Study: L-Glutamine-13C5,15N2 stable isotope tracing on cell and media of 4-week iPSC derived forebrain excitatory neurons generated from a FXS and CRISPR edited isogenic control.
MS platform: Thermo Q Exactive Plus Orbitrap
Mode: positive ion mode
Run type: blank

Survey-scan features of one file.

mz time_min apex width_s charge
277.062 7.65 8.5e5 24 -
260.072 7.65 6.4e5 20 -
309.165 7.65 5.1e5 21 -
262.128 7.65 4.4e5 44 -
216.087 7.65 4.0e5 13 -
89.055 7.65 3.2e5 7 -
264.054 7.65 2.7e5 16 -
282.083 7.65 2.6e5 11 -
199.108 7.65 2.6e5 132 -
275.104 7.65 2.2e5 14 -
469.078 7.65 2.2e5 16 -
579.151 7.65 2.0e5 8 -
328.139 7.65 1.9e5 10 -
347.094 7.65 1.7e5 11 -
200.040 7.65 1.7e5 10 -
245.056 7.65 1.6e5 14 -
212.569 7.65 1.3e5 7 -
140.002 7.65 1.2e5 10 -
76.076 7.65 8.6e4 18 -
166.086 7.68 8.9e5 30 -
498.174 7.68 8.4e5 10 1
365.105 7.68 5.9e5 18 -
178.071 7.68 3.5e5 17 -
302.114 7.68 3.4e5 14 -
203.139 7.68 3.3e5 11 -
163.060 7.68 2.7e5 13 -
120.057 7.68 2.5e5 14 -
379.102 7.68 2.4e5 7 -
395.088 7.68 2.3e5 10 -
190.071 7.68 2.3e5 13 -
181.028 7.68 2.2e5 24 -
368.135 7.68 2.1e5 13 -
455.223 7.68 2.0e5 13 -
172.060 7.68 1.6e5 10 -
252.048 7.68 1.4e5 17 -
244.079 7.70 9.0e5 13 -
97.029 7.70 8.0e5 14 -
476.191 7.70 7.5e5 8 -
294.154 7.70 6.9e5 37 -
161.092 7.70 6.0e5 14 -
308.115 7.70 5.5e5 10 -
356.155 7.70 4.6e5 8 -
385.150 7.70 4.5e5 24 -
121.063 7.70 4.1e5 10 -
759.213 7.70 3.9e5 7 -
221.063 7.70 3.9e5 13 -
238.108 7.70 3.2e5 13 -
175.119 7.70 3.2e5 33 -
406.079 7.70 2.8e5 16 -
487.181 7.70 1.9e5 13 -
181.097 7.70 1.6e5 26 -
186.113 7.70 1.0e5 14 -
307.026 7.72 6.8e5 16 -
585.174 7.72 6.8e5 7 -
145.050 7.72 6.8e5 32 -
125.071 7.72 6.5e5 14 -
488.178 7.72 6.0e5 11 -
374.159 7.72 5.1e5 11 -
411.134 7.72 3.8e5 8 -
194.118 7.72 3.2e5 130 -
208.082 7.72 2.7e5 16 -
252.144 7.72 2.2e5 61 -
428.149 7.72 1.9e5 6 -
190.055 7.72 1.8e5 11 -
139.087 7.72 1.5e5 87 -
146.980 7.72 1.5e5 20 -
97.992 7.72 8.5e4 14 -
124.079 7.75 8.4e5 10 -
89.055 7.75 7.0e5 6 -
548.199 7.75 3.0e5 16 -
158.165 7.75 2.2e5 21 -
240.137 7.75 1.8e5 10 -
216.067 7.75 1.8e5 17 -
159.076 7.75 1.5e5 21 -
115.039 7.75 1.5e5 11 -
72.045 7.75 1.3e5 8 -
106.069 7.75 1.3e5 13 -
124.024 7.75 1.3e5 8 -
97.076 7.77 8.6e5 17 -
213.090 7.77 5.9e5 11 -
184.097 7.77 4.4e5 28 -
532.195 7.77 4.0e5 8 -
89.108 7.77 3.4e5 26 -
259.573 7.77 2.5e5 13 -
231.134 7.77 2.3e5 37 -
281.030 7.77 2.2e5 20 -
112.076 7.77 2.1e5 47 -
180.062 7.77 2.1e5 11 -
112.095 7.77 1.9e5 51 -
216.232 7.77 1.9e5 57 -
195.106 7.77 1.8e5 21 -
261.121 7.77 1.8e5 17 -
158.030 7.77 1.6e5 10 -
218.060 7.77 1.6e5 7 -
167.066 7.77 1.6e5 6 -
120.053 7.77 1.4e5 11 -
251.046 7.77 1.3e5 10 -
414.177 7.77 1.2e5 16 -
297.133 7.79 6.8e5 23 -
279.115 7.79 5.1e5 17 -
